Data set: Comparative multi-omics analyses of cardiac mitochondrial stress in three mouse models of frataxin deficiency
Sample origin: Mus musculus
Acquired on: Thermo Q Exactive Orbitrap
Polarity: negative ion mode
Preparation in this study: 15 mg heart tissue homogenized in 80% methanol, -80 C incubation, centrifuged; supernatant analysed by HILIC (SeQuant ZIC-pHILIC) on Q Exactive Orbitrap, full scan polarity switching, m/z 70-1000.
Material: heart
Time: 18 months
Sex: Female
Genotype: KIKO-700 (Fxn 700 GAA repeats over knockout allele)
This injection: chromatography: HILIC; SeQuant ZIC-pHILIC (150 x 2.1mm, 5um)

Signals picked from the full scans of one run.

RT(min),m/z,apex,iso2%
7.35,128.039,1.8e4,-
7.35,119.039,1.5e4,-
7.35,146.013,1.5e4,-
7.35,250.145,1.3e4,-
7.35,141.067,1.2e4,-
7.37,191.078,5.8e4,-
7.37,507.065,4.4e4,-
7.37,212.090,4.3e4,-
7.37,132.091,1.9e4,-
7.39,130.082,3.0e4,-
7.39,407.035,1.5e4,-
7.41,84.951,7.4e4,-
7.41,169.929,3.9e4,-
7.41,147.066,3.8e4,-
7.41,256.971,3.5e4,-
7.41,491.088,2.9e4,-
7.41,288.076,2.7e4,-
7.41,130.083,2.5e4,-
7.41,177.048,1.6e4,-
7.41,106.981,1.4e4,-
7.43,167.932,1.2e5,-
7.43,274.981,1.2e5,-
7.43,130.092,2.9e4,-
7.43,272.099,2.4e4,-
7.43,128.040,2.1e4,-
7.43,188.897,1.6e4,-
7.43,488.163,1.6e4,-
7.43,217.014,1.6e4,-
7.43,202.108,1.3e4,-
7.43,234.134,1.3e4,-
7.46,142.998,1.2e5,-
7.46,150.001,6.0e4,-
7.46,276.978,4.0e4,-
7.46,109.008,2.8e4,-
7.46,177.088,2.5e4,-
7.46,141.022,2.0e4,-
7.46,131.054,1.4e4,-
7.46,112.056,1.3e4,-
7.48,117.075,1.5e4,-
7.50,292.140,3.4e4,-
7.50,197.045,1.9e4,-
7.50,116.043,1.6e4,-
7.52,215.082,3.3e4,-
7.52,204.000,2.5e4,-
7.52,234.033,2.2e4,-
7.52,343.036,1.9e4,-
7.52,131.057,1.9e4,-
7.52,236.992,1.9e4,-
7.52,352.105,1.3e4,-
7.54,258.984,2.0e4,-
7.54,114.030,1.7e4,-
7.54,137.010,1.6e4,-
7.54,127.076,1.5e4,-
7.54,135.056,1.2e4,-
7.56,132.982,4.4e4,-
7.56,447.035,2.2e4,-
7.56,141.023,2.1e4,-
7.56,174.041,2.0e4,-
7.56,177.048,1.8e4,-
7.56,168.014,1.4e4,-
7.58,181.009,3.0e4,-
7.58,523.020,2.6e4,-
7.58,216.087,2.3e4,-
7.58,338.998,1.8e4,-
7.58,145.062,1.4e4,-
7.58,429.050,1.3e4,-
7.61,381.009,7.5e4,-
7.61,359.015,6.8e4,-
7.61,365.031,5.5e4,-
7.61,441.017,4.3e4,-
7.61,202.029,3.2e4,-
7.61,456.995,3.1e4,-
7.61,356.964,2.2e4,-
7.61,538.998,1.6e4,-
7.61,383.984,1.3e4,-
7.63,118.969,4.3e4,-
7.63,167.035,3.9e4,-
7.63,256.996,3.7e4,-
7.63,305.023,3.5e4,-
7.63,218.999,1.6e4,-
7.65,283.028,1.4e5,15
7.65,109.000,3.2e4,-
7.65,463.012,3.1e4,-
7.65,187.010,2.4e4,-
7.65,167.021,2.3e4,-
7.65,141.011,2.2e4,-
7.65,140.072,1.5e4,-
7.65,151.008,1.3e4,-
7.67,300.009,2.3e4,-
7.67,137.940,1.8e4,-
7.67,192.103,1.4e4,-
7.69,223.020,8.5e4,-
7.69,374.992,5.2e4,-
7.69,176.981,4.7e4,-
7.69,261.029,3.5e4,-
7.69,130.014,2.1e4,-
7.69,246.981,2.0e4,-
7.69,119.039,1.9e4,-
7.69,119.025,1.3e4,-
7.71,185.043,7.7e4,-
7.71,136.891,3.4e4,-
7.71,163.025,2.7e4,-
7.71,237.008,2.3e4,-
7.71,177.048,1.9e4,-
7.71,367.088,1.7e4,-
7.71,360.016,1.6e4,-
7.71,76.012,1.5e4,-
7.74,192.088,2.4e4,-
7.74,245.051,2.1e4,-
7.74,102.028,2.0e4,-
7.74,256.019,2.0e4,-
7.74,208.061,1.8e4,-
7.74,125.900,1.8e4,-
7.74,111.028,1.6e4,-
7.74,146.013,1.5e4,-
7.74,163.999,1.4e4,-
7.74,108.974,1.3e4,-
7.74,127.034,1.3e4,-
7.76,196.028,1.2e5,-
7.76,190.036,9.8e4,-
7.76,285.086,7.3e4,-
7.76,302.099,4.7e4,-
7.76,220.996,4.6e4,-
7.76,194.955,3.1e4,-
7.76,278.055,2.6e4,-
7.76,345.094,2.0e4,-
7.76,179.014,1.8e4,-
7.76,283.078,1.5e4,-
7.76,191.010,1.3e4,-
7.78,112.988,6.7e4,-
7.78,255.019,6.4e4,-
7.78,226.057,3.6e4,-
7.78,290.055,3.5e4,-
7.78,103.043,3.3e4,-
7.78,445.602,2.5e4,-
7.78,194.082,2.3e4,-
7.78,260.021,1.7e4,-
7.78,312.112,1.7e4,-
7.78,261.041,1.5e4,-
7.78,191.046,1.4e4,-
7.78,137.967,1.4e4,-
7.80,228.009,5.5e4,-
7.80,306.033,4.9e4,-
7.80,282.119,2.9e4,-
7.80,443.075,1.8e4,-
7.80,188.035,1.8e4,-
7.80,112.012,1.7e4,-
7.80,94.981,1.6e4,-
7.80,470.038,1.5e4,-
7.80,130.060,1.4e4,-
7.82,230.047,6.9e4,-
7.82,361.072,3.3e4,-
7.82,203.029,2.8e4,-
7.82,388.036,2.7e4,-
7.82,372.058,2.2e4,-
7.82,155.010,1.9e4,-
7.82,162.077,1.7e4,-
7.82,103.067,1.6e4,-
7.82,138.028,1.2e4,-
7.82,241.035,1.2e4,-
7.84,134.895,1.0e5,-
7.84,292.031,4.1e4,-
7.84,178.978,2.1e4,-
7.84,83.014,1.9e4,-
7.84,200.020,1.8e4,-
7.84,286.003,1.5e4,-
7.84,206.002,1.4e4,-
7.84,138.039,1.4e4,-
7.86,262.995,3.1e4,-
7.86,233.021,2.6e4,-
7.86,200.000,1.7e4,-
7.86,170.082,1.6e4,-
7.86,88.012,1.4e4,-
7.89,149.989,4.5e4,-
7.89,150.042,3.7e4,-
7.89,177.034,1.7e4,-
7.91,132.038,1.4e4,-
7.93,160.061,1.2e5,-
7.93,125.900,1.6e4,-
7.93,232.046,1.6e4,-
7.93,192.103,1.4e4,-
7.95,131.054,1.6e4,-
7.95,173.118,1.4e4,-
7.97,243.062,1.4e5,-
7.97,222.969,3.2e4,-
7.97,419.035,1.6e4,-
7.97,205.003,1.5e4,-
7.97,249.988,1.5e4,-
7.99,169.025,2.3e4,-
7.99,139.033,2.3e4,-
7.99,85.004,2.1e4,-
8.01,248.017,4.2e4,-
8.01,328.045,2.9e4,-
8.01,395.042,2.5e4,-
8.03,172.031,5.8e4,-
8.03,88.934,4.1e4,-
8.03,155.035,4.1e4,-
8.03,239.066,3.9e4,-
8.03,169.087,3.1e4,-
8.03,203.014,2.7e4,-
